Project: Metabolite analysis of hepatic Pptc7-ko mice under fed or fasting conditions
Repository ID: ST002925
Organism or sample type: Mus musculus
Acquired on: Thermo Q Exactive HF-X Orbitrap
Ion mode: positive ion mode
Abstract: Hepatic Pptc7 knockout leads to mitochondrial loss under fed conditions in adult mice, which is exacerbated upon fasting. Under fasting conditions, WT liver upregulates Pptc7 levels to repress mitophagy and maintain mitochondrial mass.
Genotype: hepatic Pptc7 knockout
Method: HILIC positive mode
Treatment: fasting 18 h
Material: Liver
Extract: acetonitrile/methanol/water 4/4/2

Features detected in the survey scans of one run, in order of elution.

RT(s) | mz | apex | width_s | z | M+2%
652 | 270.0640 | 4.3e5 | 4 | - | -
653 | 175.0826 | 3.1e6 | 4 | 1 | -
653 | 552.0626 | 1.9e6 | 4 | 1 | -
653 | 149.0576 | 1.4e6 | 5 | - | -
653 | 85.0289 | 9.2e5 | 7 | - | -
653 | 189.0869 | 8.7e5 | 6 | - | -
653 | 131.0340 | 8.2e5 | 5 | - | -
653 | 810.5061 | 8.0e5 | 5 | 1 | 20
653 | 226.0376 | 3.6e5 | 6 | - | -
653 | 672.1046 | 3.4e5 | 4 | - | -
653 | 150.0759 | 3.4e5 | 3 | - | -
653 | 172.0604 | 2.9e5 | 6 | - | -
653 | 249.1080 | 1.5e6 | 5 | - | -
653 | 304.1613 | 4.5e5 | 4 | - | -
653 | 333.0622 | 4.2e5 | 5 | - | -
654 | 300.1191 | 3.5e5 | 5 | - | -
654 | 294.1369 | 3.3e5 | 5 | - | -
654 | 148.5025 | 3.2e5 | 6 | - | -
654 | 147.6203 | 2.9e5 | 4 | - | -
654 | 291.1548 | 1.8e6 | 4 | 1 | -
654 | 172.0716 | 1.1e6 | 4 | - | -
654 | 154.1338 | 1.1e6 | 5 | - | -
654 | 260.1603 | 9.0e5 | 5 | - | -
654 | 99.0557 | 6.4e5 | 5 | - | -
654 | 256.0927 | 5.9e5 | 5 | - | -
654 | 272.0797 | 5.5e5 | 6 | - | -
654 | 189.1597 | 2.9e5 | 10 | - | -
655 | 124.0871 | 3.5e6 | 13 | 1 | -
655 | 234.0873 | 2.4e6 | 5 | 1 | -
655 | 129.0660 | 1.5e6 | 6 | - | -
655 | 542.0686 | 1.0e6 | 4 | 1 | -
655 | 309.1292 | 5.9e5 | 10 | - | -
655 | 109.0764 | 3.7e5 | 12 | - | -
655 | 524.0579 | 3.2e5 | 4 | - | -
655 | 171.0895 | 3.0e5 | 12 | - | -
655 | 702.0712 | 2.9e5 | 4 | - | -
655 | 74.0243 | 2.9e5 | 5 | - | -
656 | 88.0399 | 3.4e6 | 4 | - | -
656 | 332.5616 | 1.2e6 | 3 | - | -
656 | 130.0863 | 9.9e5 | 4 | - | -
656 | 257.0895 | 9.4e5 | 4 | 1 | -
656 | 564.0507 | 6.3e5 | 4 | - | -
656 | 374.1290 | 4.1e5 | 4 | - | -
656 | 120.0478 | 4.0e5 | 6 | - | -
656 | 180.0688 | 3.9e5 | 4 | - | -
656 | 441.1549 | 3.2e6 | 5 | 1 | -
656 | 100.0874 | 2.3e6 | 14 | 1 | -
656 | 138.0581 | 8.7e5 | 7 | - | -
656 | 320.1700 | 6.4e5 | 5 | - | -
656 | 230.2478 | 5.6e5 | 16 | - | -
656 | 229.1183 | 3.0e5 | 13 | - | -
656 | 276.1188 | 2.8e5 | 3 | - | -
657 | 106.0866 | 2.7e6 | 3 | 1 | -
657 | 284.1257 | 2.0e6 | 5 | 1 | -
657 | 148.0967 | 1.4e6 | 10 | - | -
657 | 116.0708 | 1.4e6 | 2 | - | -
657 | 76.0763 | 1.1e6 | 7 | - | -
657 | 298.0965 | 7.5e5 | 5 | - | -
657 | 145.0608 | 6.2e5 | 5 | - | -
657 | 637.1355 | 3.6e5 | 6 | - | -
657 | 160.1080 | 2.0e6 | 4 | 1 | -
657 | 335.0732 | 4.1e5 | 5 | - | -
657 | 392.1487 | 4.0e5 | 6 | - | -
657 | 132.0657 | 3.9e5 | 13 | - | -
657 | 347.1891 | 3.0e5 | 5 | - | -
658 | 130.0864 | 1.4e6 | 5 | 1 | -
658 | 559.1583 | 1.3e6 | 5 | 1 | -
658 | 260.0529 | 5.6e5 | 5 | - | -
658 | 386.0263 | 4.9e5 | 6 | - | -
658 | 755.0998 | 3.9e5 | 5 | 1 | -
658 | 351.0594 | 3.5e5 | 3 | - | -
658 | 717.1153 | 1.8e6 | 5 | - | -
658 | 348.4919 | 5.2e5 | 5 | - | -
658 | 323.1443 | 4.2e5 | 5 | - | -
658 | 97.0289 | 3.0e5 | 5 | - | -
659 | 345.0706 | 2.8e5 | 6 | - | -
660 | 353.1120 | 3.2e6 | 3 | 1 | -
660 | 428.0486 | 4.3e5 | 4 | - | -
660 | 349.6658 | 4.0e5 | 3 | - | -
660 | 346.4868 | 3.7e5 | 4 | - | -
660 | 138.1277 | 2.9e5 | 8 | - | -
660 | 346.0551 | 2.8e5 | 4 | - | -
660 | 243.1452 | 9.3e5 | 4 | - | -
660 | 718.1185 | 5.0e5 | 5 | - | -
660 | 258.1093 | 4.8e5 | 6 | - | -
660 | 351.0960 | 4.6e5 | 5 | - | -
660 | 129.1023 | 4.6e5 | 27 | - | -
660 | 190.1074 | 3.3e5 | 8 | - | -
660 | 107.0495 | 3.1e5 | 3 | - | -
661 | 157.0608 | 2.7e6 | 9 | 1 | -
661 | 266.0882 | 2.5e6 | 6 | 1 | -
661 | 164.0917 | 1.6e6 | 4 | 1 | -
661 | 129.0660 | 1.3e6 | 4 | - | -
661 | 231.0686 | 1.2e6 | 4 | - | -
661 | 134.0812 | 1.1e6 | 11 | - | -
661 | 401.2141 | 1.1e6 | 10 | - | -
661 | 196.0968 | 4.7e5 | 6 | - | -
661 | 137.0589 | 4.6e5 | 8 | - | -
661 | 288.2895 | 4.4e5 | 29 | - | -
661 | 106.0867 | 2.7e6 | 7 | - | -
